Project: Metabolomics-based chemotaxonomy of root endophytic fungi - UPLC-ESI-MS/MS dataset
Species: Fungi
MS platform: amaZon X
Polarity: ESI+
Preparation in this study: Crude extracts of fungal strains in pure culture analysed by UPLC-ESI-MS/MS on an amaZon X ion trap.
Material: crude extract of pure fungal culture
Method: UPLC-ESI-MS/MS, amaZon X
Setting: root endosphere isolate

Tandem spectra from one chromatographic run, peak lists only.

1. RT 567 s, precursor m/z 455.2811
(419.2001,100) (437.1953,88) (277.0720,53) (420.2442,34) (385.1042,31) (435.2391,31) (323.1218,25) (163.0989,23) (438.2601,20) (261.1462,17) (201.0552,15) (175.0773,14) (245.1585,10) (349.1294,9) (187.1287,9) (259.2090,9) (436.2032,8) (251.0894,7) (161.1048,7) (331.1820,7) (281.1198,7) (305.1168,7) (189.0493,7) (173.0515,6) (324.0797,6) (135.0681,6) (278.0264,6) (159.0767,6) (145.0711,6) (199.1140,5) (231.1430,5) (333.1743,5) (213.0522,5) (401.1840,5) (391.2888,5) (303.1069,5)

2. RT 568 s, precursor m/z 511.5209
(389.2701,100) (319.1444,80) (407.2574,59) (267.1474,36) (265.0694,36) (493.2293,29) (467.2732,28) (349.2652,23) (390.2376,23) (225.1152,21) (495.3402,21) (320.1562,18) (468.2020,17) (412.0212,14) (227.1151,14) (408.2430,13) (213.0565,13) (494.1721,13) (209.0982,13) (492.1526,12) (279.1516,12) (307.0859,12) (211.1827,12) (291.1654,11) (305.0980,11) (226.1848,11) (199.1387,9) (475.2779,8) (222.9935,8) (371.0913,8) (251.1632,8) (195.0553,8) (469.2299,8) (207.0704,7) (232.0197,7) (266.1266,7)

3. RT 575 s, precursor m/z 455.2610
(437.2199,100) (419.2296,91) (438.2747,54) (435.2027,39) (420.2390,27) (340.3578,20) (401.2393,18) (349.1797,17) (205.0580,16) (261.1688,16) (436.2800,15) (163.1037,13) (159.1338,12) (191.1283,12) (201.1039,11) (227.1241,10) (187.0509,9) (161.0899,9) (177.1289,8) (277.0976,8) (189.0881,8) (145.1276,8) (393.2368,7) (439.3093,7) (231.0901,7) (243.1219,7) (233.1569,7) (377.1609,7) (147.1592,7) (367.1306,7) (331.1564,7) (175.1072,7) (229.0840,6) (259.0953,6) (409.1383,6) (323.0852,6)

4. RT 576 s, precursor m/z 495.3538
(478.3104,100) (477.2600,78) (479.2320,26) (476.2621,13) (449.2206,10) (450.2852,10) (459.2128,9) (236.0770,8) (437.2209,8) (391.2578,7) (460.2166,6) (405.1738,6) (453.3896,5) (241.0537,4) (422.1133,4) (435.2586,4) (373.1767,4) (407.2661,3) (475.2040,3) (478.9201,3) (393.2601,3) (451.0645,3) (283.1219,3) (480.0110,3) (439.0638,3) (353.1611,3) (476.4633,2) (451.2388,2) (485.7718,2) (363.1977,2) (366.2750,2) (207.0916,2) (321.2250,2) (484.3211,2) (255.1236,2) (467.1801,2)

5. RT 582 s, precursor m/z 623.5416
(423.1389,100) (551.1248,73) (569.1627,57) (495.2016,52) (369.1011,44) (477.2179,36) (552.1928,22) (424.1593,22) (570.2177,10) (478.2272,10) (496.3015,8) (605.1169,6) (376.0204,6) (605.4634,6) (277.1382,5) (369.9593,5) (352.1121,4) (351.0526,4) (425.1802,4) (606.1752,3) (380.2718,3) (607.1140,3) (507.1472,3) (361.1779,3) (436.2406,3) (222.9593,3) (440.9615,3) (569.5497,3) (419.2719,3) (242.0728,2) (441.2332,2)

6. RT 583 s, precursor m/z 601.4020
(401.1718,100) (582.3931,59) (529.1895,54) (201.0832,32) (329.1303,31) (583.1974,31) (383.1205,23) (511.2088,22) (328.8064,15) (566.2537,14) (583.4285,13) (202.0204,10) (584.3971,10) (402.0736,8) (384.0479,7) (413.3846,7) (311.1498,6) (584.0573,6) (509.2876,5) (255.1186,5) (567.2627,5) (585.5392,4) (570.5218,4) (330.0542,4) (585.2886,4) (521.2759,4) (356.2908,4) (419.1546,4) (412.3765,4) (308.3068,4) (582.7261,3) (293.0258,3) (312.0490,3) (215.9050,3) (530.1440,3) (530.6769,3)

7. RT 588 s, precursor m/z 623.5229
(423.1604,100) (569.1747,80) (495.2135,57) (551.1885,54) (477.2197,54) (369.1376,30) (605.3381,24) (552.1683,23) (606.3589,21) (621.2654,17) (595.2245,17) (570.1843,17) (457.3083,17) (496.1798,15) (424.1689,15) (607.2550,14) (592.3073,14) (578.0851,13) (576.1409,13) (449.0942,13) (604.1508,13) (604.4136,12) (594.3290,11) (587.1771,11) (565.2383,11) (469.1346,11) (352.0001,11) (349.1619,11) (419.1585,9) (497.5122,9) (456.2912,9) (507.0862,8) (192.9920,8) (350.9596,8) (498.4133,8) (483.3273,8)

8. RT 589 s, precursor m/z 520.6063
(502.2933,100) (184.0220,28) (503.2870,22) (504.3669,5)

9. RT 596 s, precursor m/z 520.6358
(502.2971,100) (503.2944,33) (184.0543,31) (356.3209,23) (266.0914,21) (501.1546,11) (504.2432,11) (407.2665,9) (357.2599,8) (476.2645,6) (448.4341,5) (459.2187,5) (222.0459,4) (457.3840,4) (485.2747,4) (484.2953,3) (248.0714,3) (501.3407,3) (483.2642,3) (457.2065,3) (387.2696,3) (464.1432,3) (493.3005,3) (404.4023,3) (177.0140,3) (364.0814,3) (437.0704,3) (462.2704,3) (507.1880,2) (255.0059,2) (363.2662,2) (317.1385,2) (351.1368,2) (185.0298,2) (492.2270,2) (335.1319,2)

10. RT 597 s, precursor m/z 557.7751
(521.4050,100) (539.4064,83) (540.3173,37) (522.4205,28) (503.4256,22) (409.2830,16) (429.3564,14) (473.3658,13) (387.3466,12) (401.2667,11) (446.2529,11) (215.1345,10) (201.1384,10) (419.2847,10) (293.2873,9) (309.1446,9) (523.4379,9) (459.3690,9) (297.2190,8) (391.2513,8) (451.3308,8) (411.3641,8) (423.3073,8) (279.1763,7) (305.2053,7) (415.3163,7) (445.3214,7) (331.2820,7) (229.1435,6) (335.2347,6) (227.1179,6) (487.3321,6) (351.2077,6) (367.3263,6) (383.2678,6) (541.0769,6)

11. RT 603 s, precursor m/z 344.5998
(300.3173,100) (120.1423,88) (102.1174,77) (301.2686,23) (121.0502,11) (282.3228,4) (299.3342,3) (268.2473,3) (240.1484,3) (163.0220,3) (309.0844,3) (223.0527,2)

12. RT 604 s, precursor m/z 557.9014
(353.1379,100) (539.3032,47) (540.2971,37) (538.2783,37) (541.3026,33) (538.4708,14) (171.1450,13) (526.3595,11) (327.0687,11) (556.2235,7) (229.0553,7) (444.2446,6) (425.3298,6) (512.2174,6) (530.2955,6) (521.0527,6) (251.0982,5) (527.4370,5) (499.2296,5) (432.2382,5) (484.0964,5) (547.2623,5) (523.0913,5) (521.3332,5) (286.8981,4) (518.1160,4) (327.2683,4) (441.1173,4) (460.5195,4) (534.6158,4) (234.9284,4) (419.0661,4) (177.1070,4) (547.7456,4) (540.5312,4) (501.8044,4)

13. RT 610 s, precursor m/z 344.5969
(186.1869,100) (300.3166,75) (120.1034,71) (102.1150,51) (187.2351,44) (163.0097,36) (184.1728,36) (244.9746,28) (326.2310,26) (185.1830,23) (202.1576,13) (313.2113,12) (322.0281,12) (301.0802,12) (298.3444,9) (327.2324,9) (282.2487,8) (325.2115,8) (240.1034,8) (316.0844,7) (216.1262,7) (327.9236,7) (299.3203,6) (284.2576,6) (203.0071,6) (308.1782,6) (173.1095,6) (263.0515,5) (315.1911,5) (270.2403,5) (277.9594,4) (283.1469,4) (320.6899,4)

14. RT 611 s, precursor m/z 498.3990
(480.3116,100) (481.3522,28) (482.3704,12) (236.0548,9) (479.2070,6) (461.2094,4) (171.0015,3) (353.1796,3) (371.2148,2) (469.3192,2) (467.2854,2)

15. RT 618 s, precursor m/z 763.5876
(719.2959,100) (720.3072,38) (691.1653,31) (743.3837,14) (545.1878,12) (491.1700,12) (563.1572,11) (441.2263,11) (665.2194,9) (761.4512,9) (745.3303,8) (495.1536,8) (692.2054,8) (721.2692,8) (617.1702,7) (465.1588,7) (423.1522,7) (746.5004,6) (643.4394,5) (744.2742,4) (725.4585,4) (477.1982,4) (519.2648,4) (644.3801,4) (635.1514,4) (564.1780,4) (716.2928,4) (666.2922,3) (683.2479,3) (442.1694,3) (520.2198,3) (546.1332,3) (744.4968,3) (513.2152,3) (417.2339,2) (727.0001,2)

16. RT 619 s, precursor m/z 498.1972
(480.3446,100) (481.3117,32) (236.1460,10) (482.3437,3)

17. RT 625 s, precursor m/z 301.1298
(245.0117,100) (281.1970,25) (188.9534,21) (255.0219,20) (170.9182,17) (243.1209,17) (282.0393,14) (149.0230,9) (225.0862,6) (245.9887,6)

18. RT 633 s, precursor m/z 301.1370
(283.1806,100) (246.0773,79) (172.1159,49) (255.0090,38) (173.0504,33) (245.0591,27) (176.1153,25) (286.1467,24) (242.9655,23) (281.0300,21) (185.0847,20) (197.0533,19) (175.0214,19) (199.0840,18) (263.1277,17) (298.9900,16) (171.0217,16) (184.0843,15) (193.0534,15) (183.1463,14) (213.1149,13) (105.1136,12) (201.0211,12) (221.0301,12) (299.2793,11) (146.0834,7)

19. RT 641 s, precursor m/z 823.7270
(623.2331,100) (769.2878,58) (751.2512,53) (677.2833,46) (569.1804,37) (423.1783,34) (624.2372,22) (695.2854,22) (477.2057,19) (770.3030,19) (570.1935,13) (752.3281,13) (369.1012,13) (678.3064,12) (696.2839,10) (641.2405,9) (441.1566,8) (569.3041,7) (424.2004,6) (551.1401,6) (771.2417,4) (753.2995,4) (495.1787,4) (478.2174,4) (679.2547,4) (625.1982,4) (351.2286,4) (605.2090,3) (642.2448,3) (804.3755,2) (425.1335,2)

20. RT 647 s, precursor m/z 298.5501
(279.1208,100) (183.1239,20) (280.1752,19) (261.1531,16) (218.0226,12) (188.1468,10) (243.1273,8) (158.1469,5) (268.0220,4) (184.0795,3) (163.1778,3) (126.9902,3)

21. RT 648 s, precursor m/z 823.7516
(623.2030,100) (769.2838,82) (751.2719,66) (569.1809,60) (677.2752,48) (423.2172,42) (695.2888,34) (624.2463,32) (805.3475,31) (477.1812,23) (752.3205,21) (806.3786,20) (678.3583,19) (770.3006,18) (803.3118,18) (804.4771,18) (570.1802,18) (821.3882,13) (424.1372,13) (703.5762,12) (441.1421,11) (817.5595,10) (696.2470,10) (744.3401,10) (806.6747,10) (707.3400,9) (369.0729,9) (803.6055,9) (785.3960,9) (792.8453,9) (802.3137,9) (812.6641,8) (804.0895,8) (551.2031,8) (495.2008,8) (704.4155,7)

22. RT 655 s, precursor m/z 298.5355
(279.1793,100) (183.0845,36) (270.2351,29) (213.1778,22) (171.2108,19) (280.1651,18) (142.9593,17) (209.1470,14) (189.8148,13) (243.0524,11) (263.1779,11) (278.0531,10) (109.1471,8) (192.9587,8) (270.9277,7) (281.0841,7) (177.1152,7) (215.1470,6) (121.1449,6) (237.1151,6) (181.0533,5) (228.0514,4) (252.1767,4) (261.1772,4) (170.9576,4) (184.9265,3) (147.0220,3)

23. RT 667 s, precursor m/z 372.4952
(353.2614,100) (328.3665,82) (120.0822,53) (268.2211,43) (355.2565,36) (283.1964,36) (258.9721,35) (335.1874,34) (353.0262,33) (354.1814,29) (329.3112,25) (188.0219,17) (317.0849,15) (124.9594,14) (310.2748,14) (337.2503,13) (328.1132,13) (173.0219,10) (325.2766,10) (147.0204,10) (271.0531,10) (336.1573,10) (261.1652,10) (102.0277,9) (229.2406,9) (287.1469,9) (289.7212,9) (187.1157,9) (287.6844,9) (370.3341,9) (269.3010,9) (246.0880,8)

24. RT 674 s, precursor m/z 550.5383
(236.0528,100) (294.0926,19) (238.0718,11) (237.0063,9) (445.2788,9) (504.3517,8) (447.2751,6) (522.3467,4) (532.2915,4) (489.2030,4) (448.3303,4) (533.3035,3) (505.2921,3) (248.0247,3) (295.0674,2) (272.1728,2)

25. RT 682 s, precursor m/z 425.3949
(365.1586,100) (366.1668,16) (407.2498,15) (281.0860,9) (409.2534,5) (367.1577,4) (408.2495,4) (389.2104,4) (369.1290,3) (383.1624,3) (327.0734,2)

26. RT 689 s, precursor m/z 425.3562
(407.2372,100) (365.1228,86) (366.1847,35) (408.2534,34) (406.2402,27) (283.1616,16) (389.2171,14) (281.1539,14) (378.1108,13) (354.2315,12) (405.3120,11) (379.3696,10) (265.1558,10) (301.1555,8) (380.2338,7) (364.2757,7) (372.1054,7) (369.1626,6) (363.2361,6) (317.1566,6) (409.2452,5) (313.2193,5) (337.2703,5) (390.2030,5) (187.2153,5) (245.1199,5) (308.9970,5) (353.3138,5) (264.0858,5) (175.1026,5) (252.1060,5) (247.1309,5) (185.1061,4) (315.2218,4) (282.0887,4) (279.1520,4)

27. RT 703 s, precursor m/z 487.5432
(469.2280,100) (305.0522,76) (470.2270,32) (471.3406,27) (468.2520,26) (306.1682,19) (407.2847,16) (435.4437,15) (359.2154,14) (467.9052,12) (455.3186,12) (471.9868,12) (192.2030,12) (427.3390,12) (409.2406,12) (437.2406,11) (467.4650,11) (451.2561,11) (383.3031,10) (430.4286,10) (429.3127,10) (428.0219,10) (436.1159,10) (451.4671,10) (233.1304,10) (208.0306,9) (463.3984,9) (459.4939,9) (387.4287,9) (396.0675,9) (395.1466,9) (334.1787,8) (469.9636,8) (408.2406,7) (402.2718,7) (411.2729,7)

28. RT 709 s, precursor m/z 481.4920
(355.1808,100) (465.2811,29) (356.1602,22) (283.1575,19) (463.2539,9) (383.2453,7) (462.2696,7) (464.3463,5) (446.2137,4) (447.1942,4) (435.2281,3) (427.5225,3) (395.2242,2) (451.2848,2) (369.1473,2) (433.3152,2) (443.9919,2) (466.3934,2)

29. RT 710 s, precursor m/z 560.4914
(383.2025,100) (384.1698,45) (383.6768,39) (411.1395,36) (409.1493,35) (337.2737,30) (263.2011,25) (413.1402,24) (245.1892,19) (412.1269,14) (382.2005,12) (410.1452,10) (335.1208,8) (382.8250,7) (338.2090,7) (381.7365,5) (246.1110,5) (414.1123,5) (230.9627,4) (313.0518,4) (339.2566,3) (385.2259,3) (242.9515,3) (341.0960,2) (264.2642,2) (541.1045,2) (415.2439,2) (355.1799,2)

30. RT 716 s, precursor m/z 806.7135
(645.2612,100) (384.1336,77) (545.2216,37) (646.2334,31) (266.0859,15) (385.1210,13) (546.2162,7) (647.2194,7) (386.1896,4) (402.0836,3) (284.1200,3) (547.1857,2) (786.3674,2)

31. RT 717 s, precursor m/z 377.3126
(358.3239,100) (348.3081,53) (249.1021,36) (251.0938,30) (359.2604,22) (195.0980,21) (250.1541,18) (126.0596,14) (330.1339,11) (291.1637,11) (331.3131,8) (133.1589,7) (330.4066,7) (293.1819,7) (357.2220,7) (252.1571,7) (340.2365,5) (223.0826,5) (332.2058,5) (206.9661,5) (177.1639,5) (305.1766,4) (135.0076,4) (235.0977,4) (290.2396,4) (360.2171,4) (157.1732,4) (345.1826,4) (276.1155,4) (288.2059,4) (322.1886,4) (319.1487,4) (197.2321,3) (341.3916,3) (163.0915,3) (152.0499,3)

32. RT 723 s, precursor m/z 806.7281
(645.2495,100) (384.1512,65) (545.2040,39) (646.2424,27) (385.1357,19) (786.4490,13) (266.0964,10) (546.2250,9) (787.4449,7) (788.4159,7) (402.1297,5) (284.0838,4) (386.2137,4) (591.2808,4) (563.1655,4) (776.4867,3) (769.3218,3) (747.4396,3) (267.0437,3) (789.3102,3) (380.3103,2) (647.2214,2) (745.4017,2) (403.1677,2) (449.1905,2)

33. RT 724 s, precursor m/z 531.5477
(512.2975,100) (317.1589,74) (463.2462,36) (445.3255,32) (411.3150,30) (515.2382,27) (335.1966,22) (514.2191,20) (412.2751,19) (312.1371,18) (475.3496,18) (349.1625,16) (495.1943,16) (513.2440,16) (449.1449,13) (304.0976,13) (388.1906,13) (494.4275,13) (313.2233,13) (474.4424,12) (497.3867,12) (207.0111,11) (299.1294,11) (512.7603,11) (383.0650,11) (443.1477,10) (419.1938,10) (462.2296,10) (452.1609,10) (434.0258,10) (484.1373,9) (471.3134,9) (458.2527,9) (513.4283,9) (302.2071,9) (496.1779,8)

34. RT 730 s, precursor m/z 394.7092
(311.2125,100) (377.2973,90) (269.1260,39) (293.1962,38) (251.1481,33) (378.2547,23) (307.1633,23) (325.1780,20) (318.2247,20) (336.1929,19) (271.1746,15) (294.1812,13) (267.1727,13) (334.2360,13) (241.1592,13) (335.2172,12) (375.2275,12) (312.2143,12) (211.1259,11) (358.3620,10) (376.3334,10) (297.2731,9) (252.1613,9) (316.2799,8) (360.2762,8) (213.1100,8) (337.3287,8) (249.1553,7) (283.1576,7) (229.1405,7) (199.0602,7) (253.1327,7) (295.2824,6) (260.2273,6) (270.1494,6) (197.1051,6)

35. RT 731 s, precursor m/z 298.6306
(279.9335,100) (261.8656,93) (203.0539,64) (271.2093,60) (241.0629,55) (187.0533,49) (151.1152,46) (255.0390,45) (234.2717,39) (270.1283,34) (281.2403,33) (200.1331,33) (133.0368,33) (279.0720,31) (228.2091,31) (251.0533,30) (224.2715,28) (240.0526,27) (185.1541,26) (227.0523,24)

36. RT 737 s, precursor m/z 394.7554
(375.2857,100) (377.3006,84) (311.1766,55) (376.2870,43) (293.1338,42) (251.1590,34) (336.2152,34) (334.2358,32) (269.2139,28) (268.0689,23) (267.1827,22) (199.1600,22) (358.1561,20) (249.1060,19) (335.2274,19) (360.2957,19) (307.2075,18) (309.1216,18) (323.2514,16) (271.0756,15) (241.1118,14) (265.0615,14) (197.0737,14) (337.1890,14) (283.1348,14) (276.1743,14) (253.1313,13) (339.3041,13) (135.0655,13) (315.2744,13) (348.1708,12) (213.0982,11) (238.1969,11) (306.0332,11) (128.1420,11) (257.0735,11)

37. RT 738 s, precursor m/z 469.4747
(451.2243,100) (325.1810,89) (450.2466,87) (452.2684,84) (408.3807,67) (313.2694,53) (227.1958,40) (435.3002,39) (326.1941,32) (365.3951,32) (186.9498,31) (453.1700,31) (198.1035,31) (453.3760,30) (425.2955,30) (369.8046,29) (354.0651,28) (171.1755,28) (357.0552,25) (299.2467,25) (437.1764,24) (244.0709,24) (422.1896,23) (270.3153,22) (403.9905,22) (403.2821,22) (297.2005,21) (444.1916,21) (407.3598,20) (369.4090,20) (426.2405,18) (263.0847,18) (368.3023,17) (300.1781,16) (335.2092,16) (303.1594,16)

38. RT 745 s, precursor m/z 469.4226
(451.2985,100) (391.2634,74) (227.0093,27) (410.3034,25) (450.3616,24) (435.3182,24) (452.2702,23) (392.3492,17) (422.0399,17) (283.0808,16) (413.2401,16) (423.1341,15) (453.2488,14) (325.1525,14) (408.4316,13) (309.2167,13) (428.1965,12) (337.1323,12) (357.0731,11) (449.9373,11) (253.1759,11) (433.2252,11) (351.2112,11) (313.2645,10) (449.2926,10) (269.1540,10) (328.2843,10) (143.1165,10) (387.1804,10) (412.1062,9) (409.2524,9) (246.1343,9) (243.1008,9) (157.1645,9) (441.1091,8) (355.3087,8)

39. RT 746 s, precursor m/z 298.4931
(279.0554,100) (270.1466,95) (280.0413,92) (268.2131,52) (195.0219,48) (173.0529,47) (239.2120,42) (158.1509,39) (215.0215,26) (218.2092,23) (256.0809,23) (229.0713,21) (214.0219,21) (254.0530,20) (268.9903,20) (187.0219,17) (263.1779,15) (240.3027,15) (238.9891,14)

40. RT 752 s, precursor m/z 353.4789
(334.2379,100) (306.1790,29) (225.0217,23) (239.0219,22) (122.8968,19) (226.2302,19) (335.1533,18) (159.8968,17) (336.2410,17) (252.1156,16) (336.0874,16) (133.1142,16) (306.3706,15) (205.1782,15) (325.2090,15) (296.3344,15) (163.1783,14) (320.2094,14) (261.2545,14) (227.0843,12) (137.0495,12) (179.0127,12) (333.2754,12) (251.0845,10) (319.1494,9) (159.1774,8) (337.0527,8) (298.0534,8) (266.9905,8) (189.0826,8) (254.2399,7) (193.1761,7) (167.0220,6) (139.0218,6) (319.3716,5) (284.9708,5)
